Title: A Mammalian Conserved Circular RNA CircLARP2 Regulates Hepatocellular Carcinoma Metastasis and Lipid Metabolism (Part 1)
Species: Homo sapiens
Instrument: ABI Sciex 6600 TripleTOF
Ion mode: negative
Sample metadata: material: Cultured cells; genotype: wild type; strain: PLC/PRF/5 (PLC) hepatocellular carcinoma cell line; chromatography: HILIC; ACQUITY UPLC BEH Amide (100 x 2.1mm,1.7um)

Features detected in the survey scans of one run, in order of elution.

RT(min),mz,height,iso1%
4.14,331.066,5.4e3,-
4.14,668.120,5.3e3,37
4.14,103.055,4.7e3,-
4.14,163.564,4.6e3,-
4.14,390.143,3.3e3,-
4.14,647.113,2.7e3,-
4.14,465.085,2.6e3,27
4.14,72.009,2.6e3,-
4.14,635.346,2.5e3,-
4.14,348.110,2.0e3,-
4.14,365.956,1.9e3,-
4.14,871.156,1.8e3,-
4.14,746.139,1.8e3,-
4.14,202.454,1.8e3,-
4.14,813.193,1.6e3,-
4.14,644.077,1.4e3,-
4.15,116.049,9.1e3,-
4.15,483.081,8.3e3,-
4.15,258.057,6.1e3,-
4.15,504.092,5.9e3,23
4.15,61.018,5.3e3,-
4.15,331.071,5.2e3,-
4.15,609.155,5.2e3,-
4.15,707.130,4.6e3,51
4.15,602.067,3.9e3,34
4.15,446.071,3.6e3,36
4.15,766.101,2.9e3,-
4.15,449.163,2.1e3,-
4.15,648.166,2.0e3,-
4.15,101.024,1.1e3,-
4.17,445.126,7.5e3,-
4.17,563.057,7.4e3,-
4.17,159.092,7.3e3,-
4.17,202.073,6.4e3,-
4.17,142.066,6.1e3,-
4.17,246.073,5.3e3,-
4.17,280.107,5.0e3,-
4.17,661.037,4.6e3,28
4.17,142.051,4.5e3,-
4.17,542.051,3.5e3,-
4.17,171.138,2.5e3,-
4.17,314.971,2.0e3,-
4.17,759.022,1.8e3,-
4.17,594.990,1.7e3,-
4.17,581.058,1.6e3,-
4.17,485.085,1.5e3,-
4.17,323.037,1.5e3,-
4.17,805.104,1.4e3,-
4.17,84.011,1.4e3,-
4.17,152.034,1.3e3,-
4.18,116.051,6.4e3,-
4.18,341.014,4.6e3,-
4.18,521.046,2.7e3,-
4.18,100.039,2.5e3,-
4.18,557.982,2.4e3,-
4.18,700.043,2.1e3,-
4.18,497.014,1.8e3,-
4.18,112.040,1.4e3,-
4.18,98.024,1.2e3,-
4.18,488.011,1.2e3,-
4.19,187.000,4.1e3,-
4.19,634.131,4.1e3,-
4.19,317.144,3.5e3,-
4.19,70.029,1.6e3,-
4.19,556.978,1.5e3,-
4.19,536.154,1.4e3,-
4.20,436.992,5.0e3,28
4.20,431.097,3.3e3,-
4.20,186.053,2.4e3,-
4.20,534.972,2.2e3,-
4.20,536.964,1.1e3,-
4.21,627.060,7.5e3,-
4.21,698.129,6.4e3,40
4.21,470.107,5.5e3,-
4.21,411.095,4.2e3,-
4.21,769.207,3.3e3,-
4.21,639.164,3.3e3,-
4.21,737.145,3.3e3,-
4.21,629.051,3.2e3,33
4.21,541.182,2.8e3,-
4.21,867.181,2.4e3,35
4.21,399.036,2.3e3,-
4.21,132.947,2.3e3,-
4.21,579.139,2.3e3,-
4.21,393.113,1.9e3,-
4.21,922.982,1.7e3,-
4.21,649.043,1.6e3,-
4.21,835.112,1.4e3,-
4.21,509.067,1.3e3,-
4.21,552.007,1.2e3,-
4.21,824.009,1.1e3,-
4.21,734.107,1.1e3,-
4.21,1090.027,1.1e3,-
4.22,359.124,6.8e3,-
4.22,129.687,6.2e3,-
4.22,725.033,5.2e3,-
4.22,283.163,5.2e3,-
4.22,204.022,4.8e3,-
4.22,796.108,4.4e3,-
4.22,502.171,3.8e3,-
4.22,894.079,3.1e3,-
4.22,764.044,1.8e3,-
4.22,965.155,1.8e3,-
4.22,920.983,1.6e3,-
4.22,862.028,1.6e3,-
4.22,569.023,1.6e3,-
4.22,992.057,1.6e3,-
4.22,1127.129,1.5e3,-
4.22,580.146,1.4e3,-
4.22,704.023,1.4e3,-
4.22,570.080,1.3e3,-
4.22,797.102,1.3e3,-
4.22,472.108,1.3e3,-
4.22,1060.899,1.2e3,-
4.22,454.029,1.2e3,-
4.22,1063.135,1.2e3,-
4.22,361.029,1.1e3,-
4.23,468.189,9.5e3,-
4.23,860.096,7.5e3,48
4.23,637.235,6.6e3,-
4.23,212.091,6.3e3,-
4.23,146.044,4.5e3,-
4.23,298.203,3.3e3,-
4.23,408.045,3.0e3,-
4.23,498.090,2.8e3,46
4.23,288.053,2.6e3,-
4.23,628.050,1.7e3,-
4.23,1058.050,1.7e3,-
4.23,438.985,1.7e3,-
4.23,666.999,1.5e3,-
4.23,88.042,1.5e3,-
4.23,1129.129,1.2e3,-
4.23,766.964,1.1e3,-
4.24,958.072,4.6e3,34
4.24,823.017,3.1e3,-
4.24,1084.958,2.3e3,-
4.24,227.358,2.0e3,-
4.24,889.996,1.8e3,-
4.24,506.029,1.7e3,-
4.24,987.972,1.6e3,-
4.24,401.969,1.4e3,-
4.24,1024.917,1.4e3,-
4.24,499.949,1.1e3,-
4.25,887.004,7.6e3,41
4.25,791.015,7.6e3,-
4.25,984.974,5.6e3,35
4.25,399.974,3.1e3,-
4.25,792.031,3.0e3,66
4.25,227.354,2.4e3,-
4.25,206.016,2.1e3,-
4.25,557.974,2.0e3,-
4.25,1082.942,2.0e3,-
4.25,666.061,1.9e3,-
4.25,955.843,1.5e3,-
4.25,889.861,1.2e3,-
4.25,726.029,1.2e3,-
4.26,1011.892,6.3e3,30
4.26,555.977,5.8e3,-
4.26,525.992,3.4e3,-
4.26,629.059,2.8e3,-
4.26,757.883,2.4e3,39
4.26,855.863,2.3e3,-
4.26,849.906,2.0e3,-
4.26,891.005,1.9e3,-
4.26,695.901,1.6e3,-
4.26,1182.929,1.6e3,-
4.26,791.868,1.6e3,-
4.26,851.908,1.3e3,-
4.28,1011.873,5.9e3,33
4.28,721.955,4.0e3,34
4.28,623.969,3.5e3,-
4.28,653.956,3.5e3,34
4.28,751.937,3.3e3,22
4.28,819.931,3.0e3,33
4.28,917.904,2.5e3,41
4.28,953.837,2.0e3,-
4.28,693.909,1.6e3,-
4.28,1113.855,1.5e3,-
4.28,857.861,1.4e3,-
4.28,577.959,1.3e3,-
4.28,1051.811,1.3e3,-
4.28,947.895,1.2e3,-
4.28,793.883,1.1e3,-
4.29,1109.859,4.4e3,-
4.29,1111.858,4.0e3,-
4.29,330.896,3.8e3,-
4.29,360.020,2.5e3,-
4.29,1015.883,2.0e3,25
4.29,918.756,1.6e3,-
4.29,233.152,1.5e3,-
4.29,849.920,1.5e3,-
4.29,230.923,1.4e3,-
4.29,1112.879,1.2e3,-
4.29,949.897,1.1e3,-
4.29,1114.714,1.1e3,-
4.30,1038.780,9.2e3,37
4.30,156.506,5.6e3,-
4.30,944.806,5.1e3,29
4.30,426.876,4.4e3,-
4.30,506.885,3.3e3,-
4.30,382.951,2.1e3,-
4.30,230.919,1.5e3,-
4.30,526.847,1.5e3,-
4.30,661.908,1.1e3,-
4.30,947.880,1.1e3,-
4.31,650.878,9.4e3,-
4.31,454.917,8.9e3,18
4.31,453.918,8.8e3,-
4.31,356.940,8.2e3,23
4.31,941.800,4.2e3,-
4.31,980.751,4.1e3,26
4.31,132.946,3.5e3,-
4.31,524.858,3.1e3,-
4.31,622.827,2.6e3,-
4.31,818.782,2.4e3,-
4.31,651.869,2.2e3,-
4.31,1016.736,1.5e3,-
4.31,254.175,1.5e3,-
4.31,114.979,1.1e3,-
4.31,394.879,1.1e3,-
4.32,356.945,9.7e3,19
4.32,748.854,8.1e3,22
4.32,552.895,6.6e3,-
4.32,1136.768,6.5e3,41
4.32,846.826,6.5e3,-
4.32,882.771,5.2e3,-
4.32,784.793,4.8e3,-
4.32,884.767,4.6e3,-
4.32,408.910,4.0e3,-
4.32,428.877,2.7e3,-
4.32,1078.724,2.7e3,-
4.32,820.774,2.7e3,-
4.32,720.806,2.5e3,37
4.32,134.940,2.2e3,-
4.32,590.829,2.2e3,-
4.32,916.762,1.7e3,-
4.32,392.885,1.5e3,-
4.32,1178.704,1.4e3,-
4.32,728.891,1.3e3,-
4.33,686.812,7.2e3,18
4.33,882.762,6.4e3,-
4.33,786.795,4.1e3,-
4.33,1080.714,2.0e3,-
4.33,886.758,1.9e3,-
4.33,918.771,1.5e3,-
4.33,848.830,1.4e3,-
4.33,534.881,1.3e3,-
4.33,690.804,1.2e3,-
4.33,492.855,1.2e3,-
4.34,588.837,6.0e3,-
4.34,238.996,2.7e3,-
4.34,532.923,1.4e3,-
4.34,604.860,1.4e3,-
4.34,338.926,1.2e3,-
4.34,630.905,1.2e3,-
4.35,336.969,4.2e3,-
4.36,141.016,7.7e3,-
4.36,497.090,5.0e3,-
4.36,479.985,1.9e3,-
4.36,410.081,1.4e3,-
4.38,397.115,9.5e3,-
4.38,212.090,8.9e3,-
4.38,666.143,5.0e3,-
4.38,600.150,2.0e3,-
4.38,408.037,1.7e3,-
4.38,231.070,1.6e3,-
4.39,204.020,6.0e3,-
4.39,790.324,4.6e3,-
4.39,550.185,3.5e3,-
4.39,736.220,3.4e3,-
4.39,719.245,2.9e3,44
4.39,888.302,2.4e3,-
4.39,775.160,1.7e3,-
4.39,769.189,1.5e3,-
4.40,186.054,3.2e3,-
4.40,298.206,3.1e3,-
4.40,542.117,2.9e3,-
4.40,623.258,2.9e3,-
4.40,502.161,1.9e3,-
4.40,711.170,1.9e3,-
4.40,605.294,1.8e3,-
4.40,544.118,1.6e3,-
4.40,642.094,1.6e3,-
4.40,87.009,1.4e3,-
4.41,430.227,4.4e3,-
4.41,469.184,3.5e3,-
4.41,259.075,2.3e3,-
4.41,343.180,1.2e3,-
4.42,129.687,9.6e3,-
4.42,161.043,7.9e3,-
4.42,143.036,3.6e3,-
4.42,206.015,3.0e3,-
4.42,157.122,2.7e3,-
4.42,130.690,1.9e3,-
4.42,415.243,1.3e3,-
4.43,242.102,4.0e3,-
4.43,113.025,2.1e3,-
4.43,264.088,1.4e3,-
4.43,219.398,1.4e3,-
4.43,149.045,1.3e3,-
4.43,132.012,1.2e3,-
4.43,584.286,1.2e3,-
4.44,202.072,6.7e3,-
4.44,188.044,3.3e3,-
4.44,359.152,3.3e3,-
4.44,421.134,3.1e3,-
4.44,599.271,1.6e3,-
4.45,371.180,7.6e3,-
4.45,386.169,4.4e3,-
4.45,359.149,3.5e3,-
4.45,165.072,3.1e3,-
4.45,181.054,1.5e3,-
4.45,391.174,1.3e3,-
4.45,526.147,1.2e3,-
4.45,556.193,1.1e3,-
4.46,142.051,3.5e3,-
4.46,389.156,3.3e3,-
4.46,194.069,3.0e3,-
4.46,143.105,1.2e3,-
4.47,331.055,7.4e3,24
4.47,259.058,3.7e3,-
4.47,307.083,3.3e3,-
4.47,147.086,2.1e3,-
4.48,102.057,3.6e3,-
4.48,338.111,1.5e3,-
4.48,431.224,1.4e3,-
4.48,145.595,1.2e3,-
4.48,478.165,1.1e3,-
4.49,201.122,5.0e3,-
4.49,187.110,4.5e3,-
4.49,358.115,2.2e3,-
4.49,318.097,1.9e3,-
4.49,319.055,1.9e3,-
4.49,398.166,1.8e3,-
4.49,390.119,1.4e3,-
4.50,407.134,5.9e3,-
4.50,201.128,4.2e3,-
4.50,460.205,4.0e3,-
4.50,365.154,2.7e3,-
4.50,292.035,2.5e3,-
4.50,280.106,2.1e3,-
4.50,578.206,1.2e3,-
4.51,348.110,1.0e4,-
4.51,450.160,8.2e3,24
4.51,217.425,5.0e3,-
4.51,347.114,3.6e3,-
4.51,300.105,3.2e3,-
4.51,330.103,1.6e3,-
4.51,433.159,1.4e3,-
4.53,357.111,8.2e3,-
4.53,447.181,1.9e3,-
4.53,254.082,1.8e3,-
4.54,201.027,2.8e3,-
4.54,418.131,2.4e3,-
4.54,447.175,2.1e3,-
4.54,250.077,1.7e3,-
4.54,456.097,1.4e3,-
4.55,438.208,6.6e3,-
4.55,221.088,3.3e3,-
4.56,401.152,9.5e3,-
4.56,389.135,6.3e3,-
4.56,405.107,4.3e3,-
4.56,301.125,3.4e3,-
4.56,420.130,2.8e3,-
4.56,566.272,2.1e3,-
4.56,255.231,1.5e3,-
4.56,152.036,1.4e3,-
4.57,389.140,5.4e3,-
4.57,317.091,4.4e3,-
4.57,379.170,2.9e3,-
4.57,374.087,1.8e3,-
4.57,390.129,1.6e3,-
4.57,372.134,1.4e3,-
4.57,159.566,1.2e3,-
4.58,343.111,5.3e3,-
4.58,382.158,4.5e3,26
4.58,259.063,4.0e3,-
4.58,98.025,2.8e3,-
4.58,72.046,1.7e3,-
4.58,171.139,1.6e3,-
4.59,150.040,5.5e3,-
4.59,359.092,3.7e3,-
4.59,304.096,2.6e3,-
4.59,246.021,2.6e3,-
4.59,78.959,2.4e3,-
4.59,173.094,2.3e3,-
4.60,152.996,8.6e3,-
4.60,331.091,4.5e3,-
4.60,100.040,3.0e3,-
4.60,336.048,2.6e3,-
4.60,301.118,2.4e3,-
4.60,328.105,2.3e3,-
4.60,306.032,2.2e3,17
4.60,154.061,1.6e3,-
4.60,227.141,1.4e3,-
4.60,221.975,1.3e3,-
4.60,260.057,1.3e3,-
4.61,207.998,1.5e3,-
4.61,260.062,1.3e3,-
4.61,484.095,1.1e3,-
